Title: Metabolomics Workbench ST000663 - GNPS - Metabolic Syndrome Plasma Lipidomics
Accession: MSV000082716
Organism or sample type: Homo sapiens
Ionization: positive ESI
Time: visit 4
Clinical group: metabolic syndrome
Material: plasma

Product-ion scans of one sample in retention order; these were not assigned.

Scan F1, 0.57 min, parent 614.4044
614.403 100; 200.201 65; 142.159 57; 612.458 3; 200.238 3; 119.085 1

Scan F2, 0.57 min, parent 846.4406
415.210 100; 432.237 42; 846.439 15; 119.086 13; 281.138 9; 135.080 4; 295.117 2; 397.200 2

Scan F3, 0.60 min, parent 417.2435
119.086 100; 120.089 70; 121.092 19; 135.082 5; 118.074 4; 91.055 3; 297.119 3

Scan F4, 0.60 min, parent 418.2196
418.216 100; 119.086 90; 120.089 70; 121.093 38; 136.080 7; 256.958 6; 383.151 6; 137.084 5; 135.081 5; 91.052 4; 401.164 4; 130.060 3; 119.050 3; 133.066 2

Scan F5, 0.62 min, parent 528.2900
415.212 100; 119.085 43; 528.288 37; 135.083 20; 468.136 14; 281.138 9; 394.082 7; 397.202 6; 114.090 3; 117.073 2; 114.104 2; 57.039 2

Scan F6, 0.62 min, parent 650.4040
650.403 100; 219.172 81; 415.211 80; 119.085 18; 236.158 10; 236.107 10; 432.237 9; 135.077 7; 416.209 6; 432.222 4

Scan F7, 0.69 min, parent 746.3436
415.211 100; 432.239 49; 119.086 15; 281.140 7; 135.080 3; 295.117 2

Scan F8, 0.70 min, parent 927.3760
513.179 100; 927.379 32; 867.360 17; 453.156 7

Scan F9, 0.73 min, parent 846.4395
415.211 100; 432.238 40; 846.441 13; 119.086 12; 281.139 9; 135.081 4; 397.201 2; 295.118 2

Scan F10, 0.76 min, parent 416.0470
119.085 100; 120.089 13; 135.081 10; 91.055 4; 281.136 4; 133.064 3; 107.087 2

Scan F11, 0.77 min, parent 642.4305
228.233 100; 642.436 88; 170.189 71; 415.208 10; 119.088 5; 228.267 5; 233.073 2; 435.189 2

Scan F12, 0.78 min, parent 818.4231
387.193 100; 415.211 84; 432.236 36; 818.423 29; 404.219 21; 331.130 15; 119.086 10; 801.392 5; 281.140 5; 135.080 3

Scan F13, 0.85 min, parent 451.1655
451.161 100; 331.131 30; 387.193 19; 395.109 19; 433.160 19; 377.090 13; 175.018 11; 433.886 9; 165.029 7; 147.017 6; 231.071 6; 117.010 3; 181.028 3; 275.086 2

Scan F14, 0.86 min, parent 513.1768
513.180 100; 453.161 49; 379.110 14; 319.084 9; 471.173 8; 245.036 7; 289.074 6; 337.096 4; 185.014 4; 233.050 3; 229.064 3; 124.991 3; 155.002 2; 247.069 2

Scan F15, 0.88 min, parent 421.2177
421.216 100; 287.147 23; 153.073 14; 256.997 2; 275.003 2; 257.008 2; 195.120 2; 157.101 1; 215.132 1; 143.104 1

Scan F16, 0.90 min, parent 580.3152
580.317 100; 88.115 16; 520.198 12; 563.243 7; 415.221 4; 451.154 4; 563.263 3; 251.153 2; 562.267 1

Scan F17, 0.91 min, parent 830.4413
415.210 100; 399.213 53; 416.240 45; 432.237 29; 830.441 28; 119.085 21; 398.199 13; 235.146 10; 414.225 7; 397.202 7; 281.134 6; 279.125 5; 437.196 4; 135.081 4

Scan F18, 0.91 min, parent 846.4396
415.211 100; 432.238 31; 846.440 12; 119.085 9; 281.138 8; 135.081 2

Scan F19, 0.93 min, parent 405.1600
349.097 100; 405.158 59; 175.015 21; 293.034 17; 388.180 10; 332.131 9; 388.198 8; 212.938 5; 284.954 4; 134.069 4; 133.066 4; 231.074 2; 194.964 2

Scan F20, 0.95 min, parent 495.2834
495.287 100; 59.062 13; 434.940 6; 374.935 3; 392.960 3; 374.952 2; 453.176 2; 435.163 2; 437.175 1; 437.205 1; 337.197 1; 407.175 1; 375.177 1; 119.086 1

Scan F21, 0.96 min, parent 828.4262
414.227 100; 397.199 99; 415.210 70; 432.240 36; 828.428 34; 119.086 29; 263.126 24; 460.269 6; 413.182 6; 443.242 5; 279.116 4; 281.138 4; 437.203 4; 399.208 4

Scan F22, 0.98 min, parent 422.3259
349.096 100; 405.159 90; 422.325 34; 293.034 21; 175.016 10; 119.027 4; 369.263 2; 227.050 2

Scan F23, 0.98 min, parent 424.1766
351.094 100; 407.159 86; 295.030 20; 424.178 16; 175.015 14; 350.097 6

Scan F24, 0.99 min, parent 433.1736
416.215 100; 119.085 56; 135.081 21; 120.088 20; 415.212 16; 282.143 15; 433.178 12; 133.064 12; 136.084 11; 281.136 11; 134.068 6; 107.086 5; 398.201 4; 129.055 3

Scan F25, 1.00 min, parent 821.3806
437.194 100; 407.184 78; 821.388 25; 423.215 10; 407.239 7; 421.213 7; 425.261 4; 479.237 3; 407.289 3; 413.191 2; 406.226 2; 405.212 2; 479.229 2

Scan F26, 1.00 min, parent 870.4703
474.287 100; 457.257 80; 439.246 65; 455.271 63; 263.129 55; 397.206 37; 870.483 33; 119.087 28; 414.226 20; 456.258 17; 704.058 17; 261.110 14; 414.250 13; 473.267 10

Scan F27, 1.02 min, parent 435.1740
435.174 100; 119.086 29; 418.211 13; 375.050 7; 418.239 5; 374.932 3; 120.091 3; 216.951 3; 136.082 2; 135.084 2; 107.089 2; 147.020 1

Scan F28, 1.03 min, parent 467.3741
413.338 100; 449.364 93; 431.351 88; 347.152 69; 450.158 61; 403.367 55; 407.164 54; 389.340 41; 305.206 31; 133.071 25; 449.325 22; 407.238 18; 403.352 18; 394.090 14

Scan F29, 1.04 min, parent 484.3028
484.307 100; 431.354 82; 403.355 74; 88.114 65; 467.373 46; 449.366 44; 413.339 42; 389.344 16; 424.138 15; 442.145 9; 319.260 7; 273.257 6; 119.083 5; 289.211 5

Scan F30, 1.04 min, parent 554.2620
481.172 100; 425.111 46; 554.264 10; 519.409 6; 537.235 6; 195.041 6; 313.120 4; 355.072 3; 369.051 3; 537.253 3
